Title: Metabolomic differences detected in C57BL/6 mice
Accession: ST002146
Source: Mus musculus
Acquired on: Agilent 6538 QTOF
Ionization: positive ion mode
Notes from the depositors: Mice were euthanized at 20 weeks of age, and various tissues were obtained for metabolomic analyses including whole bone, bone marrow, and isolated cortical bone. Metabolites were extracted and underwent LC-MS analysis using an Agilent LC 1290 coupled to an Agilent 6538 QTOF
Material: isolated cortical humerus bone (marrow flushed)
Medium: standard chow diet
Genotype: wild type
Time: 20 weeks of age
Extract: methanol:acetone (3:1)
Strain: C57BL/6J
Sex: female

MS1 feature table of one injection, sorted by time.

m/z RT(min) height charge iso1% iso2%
274.870 4.34 5.3e3 - - -
169.168 4.34 5.3e3 - - -
353.877 4.34 3.7e3 - - -
285.888 4.34 3.6e3 - - -
405.892 4.34 3.3e3 - - -
557.841 4.34 2.4e3 - - -
389.916 4.34 2.1e3 - - -
489.852 4.34 2.0e3 - - -
702.924 4.34 1.9e3 - - -
693.816 4.34 1.8e3 - - -
863.415 4.34 1.8e3 - - -
276.869 4.34 1.8e3 - - -
421.860 4.34 1.7e3 - - -
692.863 4.34 1.7e3 - - -
260.892 4.34 1.6e3 - - -
484.899 4.34 1.6e3 - - -
615.923 4.34 1.5e3 - - -
305.148 4.34 1.4e3 - - -
724.459 4.36 5.3e3 - - -
362.685 4.36 4.3e3 - - -
696.429 4.36 4.3e3 - - -
710.412 4.36 4.1e3 2 104 -
479.950 4.36 4.0e3 - - -
364.901 4.36 3.4e3 - - -
659.889 4.36 2.8e3 - - -
525.891 4.36 2.5e3 - - -
410.840 4.36 2.1e3 - - -
547.938 4.36 2.1e3 - - -
563.911 4.36 2.0e3 - - -
785.344 4.36 1.9e3 - - -
684.376 4.36 1.8e3 - - -
662.366 4.39 8.0e3 2 89 -
370.175 4.39 6.6e3 2 29 -
141.134 4.39 4.3e3 - - -
312.033 4.39 3.0e3 - - -
654.379 4.39 3.0e3 2 70 -
168.151 4.39 2.6e3 - - -
333.957 4.39 2.5e3 - - -
144.977 4.39 1.8e3 - - -
524.233 4.39 1.8e3 - - -
631.898 4.39 1.4e3 - - -
674.405 4.39 1.4e3 - - -
328.009 4.41 7.4e3 - - -
407.014 4.41 5.7e3 - - -
343.983 4.41 5.7e3 - - -
746.947 4.41 4.6e3 1 43 -
422.989 4.41 3.8e3 - - -
391.043 4.41 2.4e3 - - -
359.955 4.41 2.1e3 - - -
413.070 4.43 6.9e3 - - -
492.079 4.43 6.6e3 - - -
476.102 4.43 5.2e3 - - -
757.353 4.43 5.0e3 - - -
184.089 4.43 4.9e3 - - -
292.208 4.43 4.4e3 - - -
429.041 4.43 4.1e3 - - -
218.170 4.43 3.6e3 - - -
341.003 4.43 2.4e3 - - -
501.972 4.43 2.3e3 - - -
697.430 4.43 2.2e3 - - -
185.162 4.43 2.1e3 - - -
356.979 4.43 1.8e3 - - -
657.907 4.43 1.5e3 - - -
361.031 4.45 6.6e3 - - -
301.049 4.45 6.6e3 - - -
144.079 4.45 6.6e3 - - -
285.124 4.45 5.1e3 - - -
115.048 4.45 4.4e3 - - -
265.031 4.45 4.3e3 - - -
205.093 4.45 3.9e3 - - -
155.059 4.45 3.3e3 - - -
470.028 4.45 3.0e3 - - -
116.102 4.45 3.0e3 - - -
232.149 4.45 2.6e3 - - -
281.005 4.45 2.6e3 - - -
314.187 4.45 2.4e3 - - -
189.072 4.48 5.5e3 - - -
231.164 4.48 5.4e3 - - -
203.135 4.48 4.5e3 - - -
249.058 4.48 4.3e3 - - -
738.455 4.48 3.5e3 2 96 -
747.442 4.48 3.2e3 2 63 -
448.041 4.48 2.6e3 - - -
117.056 4.48 2.5e3 - - -
668.367 4.48 2.4e3 - - -
143.070 4.48 2.0e3 - - -
307.114 4.50 7.6e3 - - -
178.020 4.50 6.9e3 - - -
348.169 4.50 4.5e3 - - -
360.192 4.50 2.1e3 - - -
304.171 4.50 1.9e3 - - -
735.981 4.50 1.7e3 2 92 -
257.990 4.52 6.6e3 - - -
149.055 4.52 4.3e3 - - -
230.171 4.52 3.7e3 - - -
389.010 4.52 2.6e3 - - -
365.100 4.52 1.5e3 - - -
252.152 4.52 1.4e3 - - -
267.107 4.54 6.1e3 - - -
126.124 4.54 5.0e3 - - -
732.429 4.54 3.1e3 2 109 -
241.147 4.54 2.9e3 - - -
907.443 4.54 1.6e3 - - -
684.877 4.57 6.1e3 2 60 -
681.904 4.57 2.5e3 1 67 -
724.937 4.57 2.1e3 - - -
721.542 4.57 1.5e3 - - -
406.881 4.57 1.3e3 - - -
400.174 4.59 5.1e3 2 46 -
676.393 4.59 4.7e3 2 76 -
378.207 4.59 4.4e3 - - -
251.132 4.59 3.3e3 - - -
214.136 4.59 3.1e3 - - -
390.906 4.59 1.8e3 - - -
398.964 4.59 1.4e3 - - -
114.891 4.61 6.0e3 - - -
762.492 4.61 4.1e3 - - -
768.959 4.61 2.8e3 - - -
175.118 4.61 1.5e3 - - -
381.719 4.61 1.3e3 - - -
760.467 4.64 4.4e3 - - -
176.141 4.64 3.0e3 - - -
396.966 4.64 2.5e3 - - -
177.037 4.64 1.6e3 - - -
285.124 4.66 4.6e3 - - -
113.105 4.66 3.9e3 - - -
240.241 4.66 3.7e3 - - -
801.379 4.66 2.1e3 - - -
752.986 4.66 1.8e3 - - -
249.970 4.66 1.4e3 - - -
142.082 4.66 1.3e3 - - -
159.086 4.68 2.1e3 - - -
203.135 4.70 7.9e3 - - -
239.099 4.70 3.7e3 - - -
404.198 4.70 2.2e3 - - -
785.402 4.70 2.2e3 - - -
437.190 4.70 1.8e3 - - -
247.135 4.70 1.7e3 - - -
338.209 4.73 3.0e3 - - -
164.139 4.73 2.9e3 - - -
741.511 4.73 2.8e3 - - -
746.957 4.73 2.6e3 - - -
211.047 4.73 2.0e3 - - -
393.323 4.73 1.9e3 - - -
717.512 4.73 1.8e3 - - -
698.404 4.75 6.8e3 2 75 -
771.507 4.75 6.5e3 - - -
796.513 4.75 6.4e3 - - -
156.135 4.75 3.8e3 - - -
738.966 4.75 2.7e3 - - -
489.290 4.75 2.3e3 - - -
703.911 4.75 2.0e3 - - -
416.207 4.75 1.5e3 - - -
389.243 4.75 1.4e3 - - -
706.395 4.77 6.3e3 2 80 -
800.542 4.77 4.8e3 - - -
217.103 4.77 4.7e3 - - -
392.165 4.77 3.2e3 - - -
502.284 4.77 3.1e3 - - -
599.378 4.77 2.7e3 1 41 -
695.924 4.77 2.6e3 2 79 -
714.376 4.77 2.5e3 - - -
175.150 4.77 1.9e3 - - -
509.252 4.77 1.9e3 - - -
449.293 4.77 1.7e3 - - -
780.575 4.79 7.9e3 1 61 -
836.509 4.79 6.7e3 1 35 -
830.495 4.79 6.5e3 1 48 -
354.204 4.79 6.1e3 - - -
261.128 4.79 6.1e3 - - -
585.369 4.79 5.5e3 - - -
206.115 4.79 5.5e3 - - -
114.088 4.79 5.1e3 - - -
129.098 4.79 5.0e3 - - -
810.492 4.79 4.0e3 1 44 -
852.480 4.79 3.8e3 1 52 -
260.179 4.79 2.5e3 - - -
190.087 4.79 2.1e3 - - -
896.458 4.79 1.8e3 - - -
840.537 4.79 1.8e3 - - -
428.277 4.79 1.7e3 - - -
935.483 4.79 1.7e3 - - -
937.515 4.79 1.6e3 1 71 -
586.363 4.79 1.5e3 - - -
961.525 4.79 1.4e3 - - -
501.248 4.79 1.3e3 - - -
795.561 4.82 7.5e3 - - -
806.497 4.82 7.0e3 1 54 -
356.223 4.82 6.4e3 - - -
818.551 4.82 4.5e3 1 57 -
802.472 4.82 3.7e3 - - -
441.323 4.82 3.3e3 - - -
832.521 4.82 3.2e3 1 49 -
479.241 4.82 3.1e3 - - -
854.495 4.82 2.5e3 - - -
348.286 4.82 1.9e3 - - -
215.119 4.82 1.6e3 - - -
839.523 4.82 1.5e3 - - -
850.464 4.82 1.3e3 - - -
888.442 4.82 1.3e3 - - -
756.578 4.84 4.9e3 1 35 -
317.153 4.84 4.0e3 1 36 -
214.222 4.84 3.9e3 - - -
283.066 4.84 3.4e3 - - -
145.166 4.84 3.2e3 - - -
137.962 4.84 3.1e3 - - -
832.511 4.84 2.9e3 - - -
829.493 4.84 2.8e3 - - -
171.182 4.84 2.7e3 - - -
193.159 4.84 2.0e3 - - -
216.156 4.84 1.9e3 - - -
868.478 4.84 1.8e3 - - -
143.149 4.84 1.8e3 - - -
306.170 4.84 1.6e3 - - -
871.472 4.84 1.5e3 - - -
131.050 4.84 1.4e3 - - -
246.130 4.84 1.4e3 - - -
521.331 4.86 6.8e3 1 49 48
201.226 4.86 4.9e3 - - -
307.254 4.86 4.1e3 - - -
395.222 4.86 3.7e3 - - -
524.329 4.86 3.2e3 - - -
782.987 4.86 3.1e3 - - -
376.970 4.86 2.8e3 - - -
268.268 4.86 2.4e3 - - -
478.290 4.86 2.1e3 - - -
230.155 4.86 2.1e3 - - -
161.101 4.86 2.0e3 - - -
242.255 4.86 1.8e3 - - -
842.474 4.86 1.7e3 - - -
227.158 4.86 1.6e3 - - -
110.093 4.86 1.3e3 - - -
128.140 4.89 6.6e3 - - -
188.069 4.89 6.2e3 - - -
728.903 4.89 3.8e3 - - -
774.998 4.89 3.2e3 - - -
305.154 4.89 2.9e3 - - -
186.190 4.89 2.9e3 - - -
245.127 4.89 2.7e3 - - -
207.992 4.89 2.6e3 - - -
488.290 4.89 2.3e3 - - -
339.015 4.89 2.2e3 - - -
383.031 4.89 2.1e3 - - -
399.006 4.89 1.7e3 - - -
643.367 4.89 1.6e3 - - -
289.930 4.89 1.5e3 - - -
289.155 4.89 1.4e3 - - -
273.954 4.89 1.3e3 - - -
192.020 4.91 8.1e3 - - -
676.520 4.91 6.4e3 1 35 -
271.960 4.91 5.6e3 - - -
157.166 4.91 4.9e3 - - -
360.998 4.91 4.7e3 - - -
287.932 4.91 4.4e3 - - -
800.533 4.91 4.1e3 1 49 -
720.421 4.91 4.0e3 2 91 -
305.148 4.91 2.8e3 - - -
175.118 4.91 2.0e3 - - -
824.532 4.91 1.8e3 - - -
269.049 4.91 1.7e3 - - -
821.499 4.91 1.4e3 - - -
732.579 4.93 5.5e3 1 37 -
322.196 4.93 5.3e3 - - -
760.477 4.93 4.5e3 2 52 -
758.521 4.93 3.4e3 1 46 -
222.143 4.93 3.1e3 - - -
245.950 4.93 2.9e3 - - -
690.495 4.93 2.5e3 - - -
420.989 4.93 2.2e3 - - -
140.140 4.93 2.2e3 - - -
768.969 4.93 2.2e3 - - -
426.207 4.93 1.9e3 - - -
864.514 4.93 1.7e3 - - -
844.488 4.93 1.7e3 - - -
821.509 4.93 1.6e3 - - -
892.472 4.93 1.5e3 - - -
874.466 4.93 1.4e3 - - -
274.196 4.95 8.0e3 1 19 -
107.070 4.95 3.1e3 - - -
714.497 4.95 2.9e3 - - -
483.361 4.95 2.8e3 - - -
822.516 4.95 2.7e3 1 57 -
698.496 4.95 2.0e3 1 58 -
862.497 4.95 1.9e3 - - -
717.940 4.95 1.8e3 - - -
213.144 4.95 1.4e3 - - -
798.517 4.98 5.4e3 - - -
103.127 4.98 4.8e3 - - -
692.516 4.98 4.7e3 1 46 -
355.043 4.98 4.7e3 - - -
721.542 4.98 2.6e3 - - -
363.023 4.98 2.4e3 - - -
371.011 4.98 2.0e3 - - -
311.021 4.98 1.8e3 - - -
269.049 4.98 1.7e3 - - -
825.531 4.98 1.3e3 - - -
678.538 5.00 3.3e3 - - -
846.503 5.00 2.4e3 - - -
858.476 5.00 2.0e3 - - -
796.503 5.02 6.0e3 - - -
776.538 5.02 5.7e3 - - -
816.523 5.02 3.7e3 - - -
195.972 5.02 3.3e3 - - -
501.248 5.02 3.0e3 2 51 -
139.914 5.02 2.5e3 - - -
848.517 5.02 2.2e3 - - -
338.190 5.02 1.8e3 - - -
296.289 5.02 1.5e3 - - -
886.496 5.02 1.3e3 - - -
124.963 5.04 2.3e3 - - -
173.199 5.04 2.0e3 - - -
799.519 5.04 2.0e3 - - -
860.486 5.04 1.7e3 - - -
797.004 5.07 2.5e3 - - -
180.899 5.07 2.2e3 - - -
872.503 5.09 1.7e3 - - -
889.512 5.09 1.5e3 - - -
876.476 5.09 1.4e3 - - -
828.502 5.11 5.1e3 - - -
856.530 5.11 5.0e3 - - -
425.748 5.11 2.7e3 - - -
153.120 5.11 1.6e3 - - -
884.528 5.11 1.5e3 - - -
831.508 5.11 1.5e3 - - -
165.985 5.14 7.2e3 - - -
130.155 5.14 2.9e3 - - -
742.932 5.14 2.7e3 - - -
268.257 5.14 2.6e3 - - -
139.910 5.14 2.6e3 - - -
488.229 5.14 1.7e3 - - -
574.299 5.14 1.7e3 - - -
739.949 5.14 1.4e3 - - -
307.028 5.14 1.4e3 - - -
104.958 5.14 1.3e3 - - -
246.163 5.16 1.8e3 - - -
868.541 5.16 1.6e3 1 77 -
399.353 5.18 2.1e3 - - -
861.540 5.18 1.6e3 - - -
902.490 5.18 1.6e3 - - -
873.468 5.18 1.5e3 - - -
393.861 5.18 1.3e3 - - -
858.510 5.20 4.2e3 1 62 -
840.557 5.20 3.4e3 - - -
196.128 5.20 2.7e3 - - -
123.939 5.20 2.1e3 - - -
632.379 5.20 2.0e3 - - -
288.197 5.20 1.8e3 - - -
406.123 5.20 1.7e3 - - -
274.185 5.20 1.5e3 - - -
842.541 5.20 1.3e3 - - -
371.320 5.23 6.0e3 - - -
409.276 5.23 5.4e3 - - -
393.302 5.23 5.1e3 - - -
205.063 5.23 3.3e3 - - -
564.357 5.23 3.1e3 - - -
355.036 5.23 2.9e3 - - -
860.525 5.23 2.8e3 - - -
771.507 5.23 2.5e3 - - -
819.019 5.23 2.4e3 2 99 -
618.368 5.23 2.3e3 - - -
880.498 5.23 2.2e3 - - -
351.044 5.23 2.1e3 - - -
596.351 5.23 2.1e3 1 42 -
345.010 5.23 2.0e3 - - -
142.945 5.23 1.8e3 - - -
809.502 5.23 1.8e3 - - -
876.489 5.23 1.7e3 - - -
855.502 5.23 1.4e3 - - -
838.542 5.25 4.8e3 1 59 -
835.517 5.25 3.4e3 - - -
554.282 5.25 3.1e3 1 42 -
217.990 5.25 2.2e3 - - -
275.944 5.25 2.1e3 - - -
798.527 5.25 1.9e3 1 73 -
182.958 5.25 1.8e3 - - -
351.878 5.25 1.8e3 - - -
287.053 5.25 1.8e3 - - -
309.030 5.25 1.6e3 - - -
630.361 5.25 1.5e3 - - -
282.277 5.25 1.4e3 - - -
902.481 5.25 1.4e3 - - -
240.230 5.27 8.1e3 - - -
453.164 5.27 4.3e3 - - -
199.985 5.27 3.4e3 - - -
580.348 5.27 3.3e3 - - -
333.906 5.27 3.2e3 - - -
506.282 5.27 2.5e3 - - -
552.261 5.27 2.4e3 - - -
335.904 5.27 2.3e3 - - -
558.309 5.27 2.1e3 - - -
277.946 5.27 1.8e3 - - -
349.878 5.27 1.7e3 - - -
662.392 5.27 1.7e3 - - -
349.176 5.27 1.6e3 - - -
620.385 5.27 1.5e3 - - -
282.271 5.27 1.5e3 - - -
896.484 5.27 1.4e3 - - -
739.523 5.27 1.3e3 - - -
810.512 5.29 4.4e3 1 61 -
577.512 5.29 2.9e3 1 32 -
